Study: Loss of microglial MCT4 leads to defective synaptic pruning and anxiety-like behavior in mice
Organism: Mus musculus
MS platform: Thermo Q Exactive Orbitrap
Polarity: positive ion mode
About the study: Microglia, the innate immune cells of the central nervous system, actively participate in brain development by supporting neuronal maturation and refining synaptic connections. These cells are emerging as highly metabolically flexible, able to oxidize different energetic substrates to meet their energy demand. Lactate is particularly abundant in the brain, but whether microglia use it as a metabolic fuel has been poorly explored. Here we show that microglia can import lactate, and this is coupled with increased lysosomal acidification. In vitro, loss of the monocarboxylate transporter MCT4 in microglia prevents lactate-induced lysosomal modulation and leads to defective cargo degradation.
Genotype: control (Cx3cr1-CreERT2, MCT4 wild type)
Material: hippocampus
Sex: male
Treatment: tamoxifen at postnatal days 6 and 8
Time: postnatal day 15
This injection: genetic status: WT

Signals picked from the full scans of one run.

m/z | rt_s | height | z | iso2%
124.923 | 189 | 6.8e3 | - | -
190.912 | 189 | 5.7e3 | - | -
354.319 | 189 | 5.5e3 | - | -
375.215 | 189 | 4.9e3 | - | -
845.529 | 189 | 4.4e3 | - | -
336.327 | 189 | 4.3e3 | - | -
93.057 | 189 | 4.2e3 | - | -
342.861 | 189 | 3.7e3 | - | -
494.810 | 189 | 3.2e3 | - | -
276.872 | 189 | 3.1e3 | - | -
326.887 | 189 | 2.8e3 | - | -
226.159 | 189 | 2.7e3 | - | -
410.849 | 189 | 2.6e3 | - | -
701.411 | 189 | 2.5e3 | - | -
866.529 | 189 | 2.5e3 | - | -
381.316 | 190 | 3.6e4 | 1 | -
81.617 | 190 | 3.7e3 | - | -
349.257 | 190 | 2.5e3 | - | -
83.280 | 190 | 2.3e3 | - | -
114.066 | 190 | 9.9e4 | - | -
84.731 | 190 | 3.4e3 | - | -
170.097 | 191 | 4.6e5 | 1 | 1
146.981 | 191 | 4.3e5 | - | -
124.087 | 191 | 2.4e5 | - | -
153.139 | 191 | 1.3e5 | - | -
171.149 | 191 | 4.0e4 | - | -
102.074 | 191 | 3.9e4 | 1 | -
102.091 | 191 | 3.2e4 | - | -
74.097 | 191 | 2.7e4 | - | -
365.223 | 191 | 2.3e4 | - | -
752.560 | 191 | 2.2e4 | 1 | -
76.039 | 191 | 1.8e4 | - | -
84.057 | 191 | 1.6e4 | - | -
136.022 | 191 | 1.5e4 | - | -
83.058 | 191 | 1.4e4 | - | -
213.147 | 191 | 1.4e4 | - | -
523.359 | 191 | 1.0e4 | - | -
778.574 | 191 | 9.2e3 | - | -
319.264 | 191 | 7.4e3 | - | -
84.506 | 191 | 6.9e3 | - | -
230.248 | 191 | 6.4e3 | - | -
110.522 | 191 | 5.9e3 | - | -
354.286 | 191 | 4.4e3 | - | -
109.522 | 191 | 4.3e3 | - | -
101.074 | 191 | 4.2e3 | - | -
84.911 | 191 | 3.5e3 | - | -
644.591 | 191 | 2.8e3 | - | -
99.092 | 191 | 2.8e3 | - | -
213.983 | 191 | 2.5e3 | - | -
132.035 | 191 | 2.4e3 | - | -
772.585 | 191 | 2.4e3 | - | -
81.729 | 191 | 2.4e3 | - | -
71.061 | 191 | 2.4e3 | - | -
342.337 | 191 | 5.8e3 | 1 | -
155.155 | 191 | 4.9e3 | - | -
643.589 | 191 | 3.6e3 | - | -
117.110 | 191 | 3.5e3 | - | -
125.084 | 191 | 2.6e3 | - | -
138.058 | 192 | 5.1e3 | - | -
86.060 | 192 | 2.4e3 | - | -
84.731 | 192 | 2.4e3 | - | -
774.600 | 192 | 2.3e3 | - | -
385.347 | 192 | 9.1e3 | - | -
89.069 | 193 | 5.7e3 | - | -
84.057 | 193 | 1.1e4 | - | -
148.061 | 193 | 2.8e3 | - | -
148.087 | 194 | 5.7e3 | - | -
149.083 | 194 | 3.7e3 | - | -
866.530 | 194 | 2.4e3 | - | -
135.067 | 194 | 5.0e3 | - | -
89.507 | 194 | 4.8e3 | - | -
224.128 | 194 | 2.9e3 | - | -
84.731 | 194 | 2.8e3 | - | -
87.399 | 194 | 2.8e3 | - | -
850.251 | 194 | 2.7e3 | - | -
365.321 | 195 | 1.0e4 | 1 | -
90.065 | 195 | 6.1e3 | - | -
779.578 | 195 | 5.1e3 | - | -
480.309 | 195 | 3.7e3 | - | -
155.155 | 195 | 3.5e3 | - | -
86.059 | 195 | 3.1e3 | - | -
86.950 | 195 | 2.8e3 | - | -
90.177 | 195 | 2.8e3 | - | -
667.607 | 195 | 2.3e3 | - | -
81.045 | 195 | 1.7e5 | - | -
114.066 | 195 | 1.2e5 | 1 | -
113.071 | 195 | 1.0e5 | 1 | 5
100.063 | 195 | 7.9e4 | - | -
99.055 | 195 | 7.0e4 | - | -
85.040 | 195 | 6.9e4 | - | -
140.082 | 195 | 6.1e4 | - | -
72.068 | 195 | 2.3e4 | - | -
179.093 | 195 | 2.0e4 | - | -
95.060 | 195 | 2.0e4 | - | -
98.071 | 195 | 1.3e4 | - | -
71.061 | 195 | 1.3e4 | - | -
117.066 | 195 | 8.9e3 | - | -
166.098 | 195 | 8.6e3 | - | -
399.326 | 195 | 7.1e3 | - | -
109.076 | 195 | 5.3e3 | - | -
104.071 | 195 | 4.5e3 | - | -
75.055 | 195 | 4.4e3 | - | -
141.066 | 195 | 3.5e3 | - | -
101.075 | 195 | 3.3e3 | - | -
146.981 | 196 | 5.1e5 | - | -
153.139 | 196 | 1.4e5 | - | -
132.077 | 196 | 3.2e4 | 1 | -
118.086 | 196 | 2.0e4 | - | -
799.545 | 196 | 1.2e4 | - | -
290.847 | 196 | 6.7e3 | - | -
110.060 | 196 | 6.3e3 | - | -
199.181 | 196 | 5.9e3 | - | -
120.048 | 196 | 5.8e3 | - | -
105.110 | 196 | 5.3e3 | - | -
849.561 | 196 | 5.0e3 | - | -
176.092 | 196 | 4.7e3 | - | -
824.556 | 196 | 4.3e3 | - | -
510.784 | 196 | 4.0e3 | - | -
229.137 | 196 | 3.7e3 | - | -
170.089 | 196 | 3.1e3 | - | -
442.797 | 196 | 2.6e3 | - | -
112.051 | 196 | 2.4e3 | - | -
404.151 | 196 | 6.6e3 | - | -
330.337 | 196 | 5.4e3 | - | -
90.977 | 197 | 5.5e4 | - | -
284.295 | 197 | 5.4e4 | 1 | -
80.948 | 197 | 3.8e4 | - | -
69.045 | 198 | 1.9e5 | - | -
84.044 | 198 | 5.5e4 | - | -
110.020 | 198 | 5.0e4 | - | -
74.097 | 198 | 2.2e4 | 1 | -
94.065 | 198 | 5.3e3 | - | -
385.179 | 198 | 3.9e3 | - | -
310.311 | 198 | 7.6e4 | 1 | -
90.065 | 198 | 3.2e3 | - | -
83.168 | 198 | 2.4e3 | - | -
86.950 | 199 | 3.8e3 | - | -
89.507 | 199 | 2.9e3 | - | -
153.139 | 200 | 1.5e5 | - | -
463.332 | 200 | 6.6e3 | - | -
784.076 | 200 | 2.9e3 | - | -
410.849 | 200 | 2.9e3 | - | -
831.570 | 200 | 2.8e3 | - | -
103.955 | 200 | 4.0e4 | - | -
798.542 | 200 | 2.6e4 | - | -
105.954 | 200 | 1.8e4 | - | -
144.988 | 200 | 9.3e3 | - | -
786.507 | 200 | 7.9e3 | - | -
844.527 | 200 | 7.7e3 | - | -
530.325 | 200 | 7.6e3 | 1 | -
848.558 | 200 | 6.7e3 | - | -
372.233 | 200 | 4.6e3 | - | -
89.617 | 200 | 4.2e3 | - | -
110.522 | 200 | 3.7e3 | - | -
299.111 | 200 | 2.8e3 | - | -
89.729 | 200 | 2.4e3 | - | -
100.063 | 201 | 7.2e4 | - | -
85.040 | 201 | 6.4e4 | - | -
99.055 | 201 | 6.1e4 | - | -
179.093 | 201 | 2.0e4 | - | -
98.071 | 201 | 8.4e3 | - | -
383.331 | 201 | 6.4e3 | - | -
566.551 | 201 | 2.9e3 | - | -
141.066 | 201 | 2.6e3 | - | -
86.060 | 201 | 2.3e3 | - | -
74.097 | 202 | 2.2e4 | - | -
90.977 | 202 | 1.4e5 | - | -
140.082 | 202 | 4.4e4 | - | -
71.061 | 202 | 1.4e4 | - | -
95.060 | 202 | 1.4e4 | - | -
101.067 | 202 | 4.0e3 | - | -
785.086 | 202 | 2.3e3 | - | -
69.045 | 203 | 2.3e5 | - | -
89.069 | 203 | 2.3e4 | - | -
70.042 | 203 | 2.4e3 | - | -
336.326 | 203 | 1.9e4 | - | -
820.581 | 203 | 2.3e3 | - | -
821.589 | 204 | 2.6e3 | - | -
817.559 | 204 | 2.6e3 | - | -
146.981 | 204 | 6.7e5 | - | -
153.139 | 204 | 1.5e5 | - | -
483.076 | 204 | 4.8e4 | - | -
103.955 | 204 | 4.8e4 | - | -
469.099 | 204 | 5.7e3 | - | -
284.295 | 204 | 5.0e3 | - | -
342.337 | 205 | 7.6e3 | - | -
819.070 | 205 | 2.9e3 | - | -
519.325 | 205 | 2.3e3 | - | -
85.040 | 205 | 5.6e4 | - | -
100.063 | 205 | 4.9e4 | - | -
99.055 | 205 | 1.3e4 | - | -
140.082 | 205 | 1.1e4 | - | -
467.102 | 206 | 2.9e4 | 1 | -
105.954 | 206 | 2.8e4 | - | -
484.077 | 206 | 2.0e4 | - | -
485.074 | 206 | 1.7e4 | - | -
866.530 | 206 | 3.5e3 | - | -
445.120 | 206 | 2.9e3 | - | -
91.980 | 206 | 2.4e3 | - | -
74.060 | 206 | 1.2e4 | - | -
